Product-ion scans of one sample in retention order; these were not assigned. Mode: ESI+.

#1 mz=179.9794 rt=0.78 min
**big peaks** 179.9815
**mid-size peaks** 111.9655,114.9547,116.9715,132.9675,143.9573,157.9722,161.9632,162.0120,163.9634,178.1214
**small peaks** 137.0947,143.9956,153.1262,162.9227,163.0627

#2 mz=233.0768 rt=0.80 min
**big peaks** 233.0774
**mid-size peaks** 217.1015
**small peaks** 155.1047,157.1022,173.0788,177.9292,190.0135,197.1187,213.9336,215.0400,215.1681,217.1387

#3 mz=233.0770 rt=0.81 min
**big peaks** 233.0785
**mid-size peaks** 217.1047
**small peaks** 116.9659,153.1219,155.0659,173.0799,173.9719,174.0864,179.1024,181.1194,195.9067,197.1785,215.1252

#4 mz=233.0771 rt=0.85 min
**big peaks** 233.0778
**mid-size peaks** 217.1093
**small peaks** 111.0431,125.0962,155.0699,172.1284,173.0811,196.9946,201.9207,203.9372,215.0260,227.9613

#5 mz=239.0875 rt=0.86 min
**big peaks** 163.0718,239.0880
**mid-size peaks** 83.0831,105.0324,105.0518,165.1343,203.0600,214.9848,221.1223,237.1441
**small peaks** 119.0864,129.0904,159.1094,161.0608,164.0823,177.1288,206.9761

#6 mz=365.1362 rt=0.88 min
**big peaks** 365.1350
**mid-size peaks** 117.0879,157.1219,349.2609
**small peaks** 123.1169,149.1312,158.1291,173.1489,175.1281,180.9836,181.0810,195.1278,207.0942,209.0755,215.1644,231.1562,237.0718,241.1019,251.1046,331.9628,347.9967,350.2544

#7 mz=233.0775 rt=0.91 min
**big peaks** 233.0766
**mid-size peaks** 173.0791,217.1093
**small peaks** 89.0561,111.0421,129.0544,155.0694,177.1271,197.0619,215.0134,215.1398,217.1486,217.2079,218.1061,218.1309,219.0847

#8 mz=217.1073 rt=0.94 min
**big peaks** 217.1042
**mid-size peaks** 89.0557,111.0409,113.0593,125.1522,155.0699,173.0817,174.1482,197.0613
**small peaks** 99.0434,119.0845,125.0755,129.0627,137.0929,163.0752,181.1154,183.1026,189.1071,197.0125,198.9321,201.1461,215.0243

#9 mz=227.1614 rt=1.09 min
**big peaks** 149.0590,211.0982
**mid-size peaks** 105.0323,127.1095,149.0883,191.1434,209.1511,209.1955,212.0959
**small peaks** 99.0805,103.0736,107.0876,111.0804,121.1028,127.0726,151.1150,165.1180,166.0738,169.1248,173.1297,179.0002,210.1565

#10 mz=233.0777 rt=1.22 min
**big peaks** 233.0759
**mid-size peaks** 217.1063
**small peaks** 97.0994,107.0682,124.0793,129.0556,155.0699,156.0708,158.0756,170.9705,173.0818,181.0435,192.0792,197.0851,197.1198,198.9640,199.0931,215.0619,217.1504

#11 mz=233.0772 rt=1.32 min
**big peaks** 217.1088,233.0793
**small peaks** 97.0646,101.0595,105.0674,110.0957,129.0539,155.0705,173.0806,181.0394,196.1412,196.9114,196.9447,197.1143,197.1499,200.1370,214.0375,215.0233,215.0937,217.0746,217.1491,218.1169

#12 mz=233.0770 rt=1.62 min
**big peaks** 233.0792
**mid-size peaks** 217.1082
**small peaks** 95.0849,111.0450,119.0425,137.0567,146.0695,155.0653,164.0674,169.0866,179.0323,198.0479,199.1308,217.1413,218.1183

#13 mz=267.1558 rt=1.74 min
**big peaks** 267.1559
**mid-size peaks** 209.1180,249.1430
**small peaks** 117.0910,127.0716,139.0701,155.1405,189.1289,206.9237,207.1377,221.1521,224.0176,231.1516,231.2059,243.0844,249.0565,249.1107,249.2203,250.1565,251.1917,251.2353,265.1444

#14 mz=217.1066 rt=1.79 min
**big peaks** 217.1033
**mid-size peaks** 111.0825,125.0979,153.0905,165.0913,173.0774,174.0826,183.0997
**small peaks** 97.1026,125.0756,127.0740,137.0614,171.1353,174.8246,178.9970,181.0842,202.0326,209.0626

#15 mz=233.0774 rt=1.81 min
**big peaks** 233.0772
**mid-size peaks** 173.0779,217.1086
**small peaks** 97.0617,101.0569,111.0484,148.0899,155.0679,155.1094,187.0694,187.0894,197.1238,199.0990,199.1339,217.1490,218.1065,218.1364

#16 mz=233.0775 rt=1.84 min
**big peaks** 233.0771
**mid-size peaks** 217.1074
**small peaks** 97.0646,101.0680,139.0425,155.0726,157.1060,173.0802,175.0359,190.0606,193.0007,196.9134,199.0972,215.1194,217.1419,217.1726,217.2335,218.1029

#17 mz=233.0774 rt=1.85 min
**big peaks** 233.0775
**mid-size peaks** 217.1040
**small peaks** 125.0940,140.0872,151.0578,155.1176,157.0833,167.9549,198.0747,205.0381,211.0700,215.0032,215.0566,215.1265,217.1392,218.1109,219.0536,231.0880

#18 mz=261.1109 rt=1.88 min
**big peaks** 261.1095
**mid-size peaks** 167.1045,207.1360,219.1048,225.1483,227.1624
**small peaks** 99.0870,114.0886,135.1145,149.0912,149.1207,151.0782,156.0782,169.0788,169.1224,209.1500,226.1516,242.1127,243.1177,243.1587,244.1246,245.1358

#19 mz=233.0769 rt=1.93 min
**big peaks** 233.0770
**mid-size peaks** 217.1092
**small peaks** 98.0580,111.0413,137.0952,139.1138,153.0941,155.1048,157.1025,173.0793,173.1212,197.1253,199.0943,215.1788,216.1281,217.0156,217.1450,218.1030

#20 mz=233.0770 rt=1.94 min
**big peaks** 233.0774
**mid-size peaks** 217.1098,217.1413
**small peaks** 111.0456,125.0938,155.0685,160.9978,161.0995,171.0684,173.0870,187.1040,197.1038,197.1250,215.1683

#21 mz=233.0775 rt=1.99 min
**big peaks** 233.0782
**mid-size peaks** 173.0791,217.1066
**small peaks** 102.0530,111.0456,123.0802,139.0719,173.1271,175.0949,197.1180,199.0915,200.0615,214.9400,217.1415,217.1708

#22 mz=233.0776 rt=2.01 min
**big peaks** 233.0778
**mid-size peaks** 217.1036
**small peaks** 95.0847,111.0421,123.0790,157.0917,160.9879,171.1418,173.0746,173.0912,179.1402,199.1005,199.1283,209.2112,211.2008,215.0250,215.0872,217.1384,218.1096

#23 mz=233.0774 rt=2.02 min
**big peaks** 233.0779
**mid-size peaks** 217.1034
**small peaks** 111.0380,149.0942,150.9984,155.0655,156.0759,169.9564,173.0076,173.0805,177.0923,181.0017,189.0686,197.0089,197.1175,199.0941,204.0285,207.0554,213.9223,215.1199,216.1289,217.1620

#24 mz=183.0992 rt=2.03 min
**big peaks** 183.0968
**mid-size peaks** 159.9633,177.9833
**small peaks** 85.0354,93.0725,99.0462,109.0645,109.1079,119.0168,123.0823,131.9741,132.9639,137.0953,137.1218,140.0310,153.0489,155.0668,155.1013,165.0223,165.0916,173.0804,181.0428

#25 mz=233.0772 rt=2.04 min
**big peaks** 233.0774
**mid-size peaks** 217.1081
**small peaks** 101.0577,111.0792,123.0795,153.0877,173.0784,192.9886,198.1149,201.9653,203.0634,218.0137,227.1697

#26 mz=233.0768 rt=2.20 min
**big peaks** 233.0783
**mid-size peaks** 217.1073
**small peaks** 101.0580,109.0988,123.0428,125.1036,147.0743,155.0702,173.0766,187.0753,197.0509,199.1115,207.0842,215.0936,217.1476,219.9303

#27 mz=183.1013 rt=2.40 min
**big peaks** 183.0988
**mid-size peaks** 165.0910
**small peaks** 90.9482,97.0704,123.0433,123.0785,125.0650,136.0825,137.0950,138.9912,149.0925,152.1619,154.0995,155.1029,159.9674,164.0742,165.0556,167.1039

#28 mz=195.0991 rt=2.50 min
**big peaks** 195.0969
**mid-size peaks** 82.0264,90.0657,116.9675,139.0745,151.1436,160.1159,167.1062,176.9826,177.1230,179.1123
**small peaks** 107.0410,149.0978,172.0758

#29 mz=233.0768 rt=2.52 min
**big peaks** 233.0772
**mid-size peaks** 217.1075
**small peaks** 99.0793,105.0367,111.0442,127.0394,135.1198,155.0690,169.1000,173.0781,193.1186,197.0891,198.1164,199.0988,209.0291,214.1387,215.0686,215.1299,215.1653,230.1022

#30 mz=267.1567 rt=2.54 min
**big peaks** 267.1556
**mid-size peaks** 249.1731
**small peaks** 84.9607,123.0799,135.1160,139.1164,153.0904,162.9576,168.1095,175.1336,179.0005,179.1020,202.1024,207.1012,208.1152,209.1177,215.1530,221.0659,231.1376,248.1851,249.1406,251.1833

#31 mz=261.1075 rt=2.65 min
**big peaks** 261.1081
**mid-size peaks** 225.1464,227.1253
**small peaks** 95.0485,109.0978,110.0679,121.0636,121.1004,127.0763,127.1107,168.1243,169.0880,184.1102,207.1368,209.1555,215.0305,221.0210,226.1436,238.9148,245.0719,249.0916,259.1603

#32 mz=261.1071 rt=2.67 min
**big peaks** 261.1096
**mid-size peaks** 227.1597
**small peaks** 101.0620,109.1006,127.0718,139.0985,149.0979,161.1318,173.0815,179.1133,183.1419,204.0323,208.1340,209.1278,214.0958,214.1346,219.0480,221.1850,225.1474,243.1557,243.2317,259.1682

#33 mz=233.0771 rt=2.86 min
**big peaks** 233.0778
**mid-size peaks** 217.1052
**small peaks** 105.0285,153.1287,171.1206,173.0868,173.1230,175.9964,177.0877,192.9545,193.0016,199.1125,211.0077,213.9254,215.1203,215.1664,217.1550,217.2059

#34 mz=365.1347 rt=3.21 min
**big peaks** 365.1364
**mid-size peaks** 349.2656
**small peaks** 81.0720,99.0919,133.0847,133.1366,149.0214,157.1207,164.0771,200.1066,217.0691,239.0913,248.0751,257.1752,271.0163,279.0981,307.1506,318.2008,331.9466,345.2854,347.3324,363.1765

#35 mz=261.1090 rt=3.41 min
**big peaks** 261.1115
**mid-size peaks** 84.9617,207.1350,225.1472,227.1656
**small peaks** 101.0569,113.0620,145.0796,158.0559,164.1065,187.1516,203.0648,208.1355,209.1620,233.0731,238.0012,238.0231,241.1589,243.1523,245.2234,259.0828,259.1328

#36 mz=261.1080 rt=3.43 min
**big peaks** 261.1084
**small peaks** 81.0695,82.9465,99.0465,119.0836,128.0772,169.0157,197.0883,203.0521,209.1471,217.0762,225.1480,225.2655,227.1303,227.1611,234.0673,238.0671,243.0541,243.1705,245.0630,245.1352,259.1749

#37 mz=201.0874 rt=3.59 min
**big peaks** 201.0855
**mid-size peaks** 172.0859,180.1006,183.1018,184.1009,185.0834
**small peaks** 97.9687,109.0989,115.9780,123.0882,142.0842,155.0661,162.1021,165.1002,167.1065,177.9784,182.0774,182.1239,183.9650,184.9195

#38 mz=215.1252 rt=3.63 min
**big peaks** 215.1241
**mid-size peaks** 105.0307,123.0774,154.9842,169.0838,181.1215
**small peaks** 97.0648,109.1034,129.0569,151.0725,153.0879,163.0337,173.0814,182.1231,183.1303,186.0865,196.9824,197.1292,198.9968,199.0929,199.1226,213.1165

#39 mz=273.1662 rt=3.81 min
**big peaks** 273.1654
**small peaks** 93.0731,99.0456,127.1521,149.0596,154.1303,178.0590,191.1749,196.1493,211.0724,214.0458,227.1245,230.1068,237.0805,237.1085,237.1422,237.1906,250.9625,254.1162,255.1210,256.1812,271.1583

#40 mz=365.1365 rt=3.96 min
**big peaks** 365.1353
**mid-size peaks** 175.1365
**small peaks** 99.0805,101.0609,115.0725,191.0628,193.1285,200.0938,211.0556,218.1272,221.0427,243.1064,251.1813,252.1051,261.9245,276.1900,283.1951,305.2565,307.1852,335.2305,349.1448,349.2554

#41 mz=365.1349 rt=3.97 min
**big peaks** 365.1353
**small peaks** 99.0792,101.0615,101.0947,115.0765,117.0961,157.1216,166.0914,166.1400,181.0898,201.0419,207.0930,229.1421,249.1401,251.1852,287.9908,295.1158,322.0079,335.0620,349.2530,349.3080,363.2066

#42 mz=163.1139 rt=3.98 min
**big peaks** 105.0334,163.1126
**mid-size peaks** 79.0208,95.0156,102.9677,118.1040,123.0531,128.0831,146.1049

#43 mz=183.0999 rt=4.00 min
**big peaks** 183.0966
**mid-size peaks** 123.0836,159.9641
**small peaks** 81.0679,85.0631,93.0690,99.0410,121.0661,123.0487,123.0636,123.1045,125.0567,125.0728,126.0656,137.0974,153.0866,155.1047,165.0873,166.0907,167.1058,170.0543,177.9746

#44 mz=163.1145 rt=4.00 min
**big peaks** 163.1133
**small peaks** 97.0299,105.0429,106.0343,117.0681,119.0482,127.0924,130.0339,145.1054,148.1222,151.0680,151.1324,155.0175

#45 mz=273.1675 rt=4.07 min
**big peaks** 273.1675
**mid-size peaks** 193.1552
**small peaks** 95.0873,109.1059,110.1011,117.0641,165.1024,177.0667,191.0229,195.1027,201.0656,211.1371,213.0165,215.0674,218.1269,232.0575,237.1701,253.9638,255.1201,255.1569,255.1723,256.1624

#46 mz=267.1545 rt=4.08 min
**big peaks** 267.1548
**mid-size peaks** 115.0770,249.1549
**small peaks** 115.0603,115.1092,117.0899,138.1102,149.0943,151.0312,167.1050,195.0988,198.8775,206.1684,225.9353,226.8661,227.1216,229.0094,231.1594,231.2064,243.1008,245.0465,261.0374

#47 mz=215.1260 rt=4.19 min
**big peaks** 215.1282
**mid-size peaks** 144.9881,161.1193
**small peaks** 97.0615,107.0960,154.9958,155.0973,161.1499,163.1090,173.0819,197.1165,199.1005

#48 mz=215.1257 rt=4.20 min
**big peaks** 215.1249
**mid-size peaks** 155.0811,173.0803
**small peaks** 81.0710,97.0729,97.0961,115.0369,124.0840,163.1190,197.1055,197.1507,199.1035

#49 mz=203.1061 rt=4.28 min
**big peaks** 99.0829,101.0239,140.0933,151.0739,156.0620,159.1007,162.0089,169.0898,179.0184,184.0856,185.0699,185.1556

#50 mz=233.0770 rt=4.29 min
**big peaks** 233.0775
**mid-size peaks** 217.1105
**small peaks** 95.0823,105.0314,129.0531,149.9384,152.9723,153.0895,155.0692,173.0781,189.0892,196.9974,197.1177,199.0921,199.8412,213.9231,215.0192,215.1431,217.1459

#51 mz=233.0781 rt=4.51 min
**big peaks** 233.0783
**mid-size peaks** 217.1050
**small peaks** 97.0617,111.0426,123.0821,128.9935,131.0841,131.9722,135.0818,151.9744,161.0942,169.0892,185.9606,189.0686,190.9621,191.1435,197.1494,212.9955,217.1428,231.0916

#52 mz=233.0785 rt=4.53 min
**big peaks** 233.0773
**mid-size peaks** 217.1099
**small peaks** 93.0555,101.0605,155.0669,166.9981,175.1626,185.1765,199.1323,215.0131,215.1073,215.1255,216.1205,217.0701,218.1018

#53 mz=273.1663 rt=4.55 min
**big peaks** 273.1669
**mid-size peaks** 239.1350
**small peaks** 80.9457,98.1065,109.1003,143.1077,150.0598,160.9936,164.1508,181.0632,183.1002,236.0456,236.2048,237.0331,253.1793,254.1114,254.2546,254.9272,261.0642,270.9034,271.1148,271.1473

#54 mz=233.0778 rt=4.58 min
**big peaks** 233.0785
**mid-size peaks** 217.1057
**small peaks** 99.0824,100.0446,129.0724,137.0992,139.0818,153.0897,169.0358,171.1001,174.0850,174.1069,179.1227,197.0136,197.1101,205.1553,208.9796,209.0683,215.0729,215.1273,216.1281,217.1438

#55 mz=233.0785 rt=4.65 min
**big peaks** 233.0786
**mid-size peaks** 217.1043
**small peaks** 101.0622,109.0967,123.0372,129.0536,139.0742,139.0988,155.0635,157.0831,166.0419,169.9445,173.0796,175.0668,194.9772,196.1249,197.1147,215.0612,217.1442,229.9558,231.1556

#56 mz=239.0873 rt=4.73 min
**big peaks** 239.0886
**mid-size peaks** 105.0318,163.0729,195.0367,221.1537
**small peaks** 101.0560,124.0470,139.0364,172.9926,185.1308,198.1446,214.0013,223.0933,223.1289

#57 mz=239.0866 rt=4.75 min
**big peaks** 239.0894
**mid-size peaks** 109.0279,163.0719
**small peaks** 95.0902,99.0814,100.9885,151.0920,163.1123,164.0730,167.1744,195.1248,196.0226,197.1094,199.1693,205.0883,215.0318,218.0703,221.1135,223.0634

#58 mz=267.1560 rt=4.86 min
**big peaks** 267.1561
**mid-size peaks** 249.1473,251.1820
**small peaks** 101.0594,111.0750,117.0888,131.0717,149.0924,156.0884,165.0912,193.0370,209.0785,225.9598,231.1309,231.1585,247.0893,248.0023,249.1758,250.1728

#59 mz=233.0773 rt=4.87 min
**big peaks** 233.0753
**mid-size peaks** 217.1034
**small peaks** 128.0026,155.0766,157.1170,160.9806,173.0761,175.1151,176.0773,190.0529,197.1201,215.1220,216.0524,216.1023,217.1469,225.1496

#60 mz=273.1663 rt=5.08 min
**big peaks** 273.1662
**small peaks** 87.0448,97.0626,140.1099,143.1102,154.9973,177.1260,190.9626,195.1371,211.1110,214.0483,215.0978,216.9378,220.0489,230.0703,237.1880,239.0170,254.0706,255.1953,257.1550

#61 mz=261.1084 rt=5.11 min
**big peaks** 261.1089
**mid-size peaks** 143.9953
**small peaks** 111.9853,127.0940,136.0068,137.0713,143.1060,149.0937,169.0834,178.1223,180.9312,181.0588,191.1064,204.0884,209.1540,225.1097,225.1460,227.1263,243.1553,244.2404,245.0766,259.1083

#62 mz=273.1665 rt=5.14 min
**big peaks** 273.1668
**mid-size peaks** 233.0480
**small peaks** 123.0421,150.0097,153.0847,161.0959,165.0872,179.1044,179.1404,195.0817,212.1445,213.0670,215.0603,230.9674,236.1049,237.0881,237.2178,255.0630,269.0845,271.1717

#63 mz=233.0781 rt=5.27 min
**big peaks** 233.0766
**mid-size peaks** 217.1040
**small peaks** 101.0638,105.0683,111.0489,131.9303,135.0798,139.0727,139.1104,157.1174,175.0334,187.1529,190.1253,192.0879,196.9064,201.0425,217.1397,219.0898

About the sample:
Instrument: maXis
Sample: run type: blank
Dataset: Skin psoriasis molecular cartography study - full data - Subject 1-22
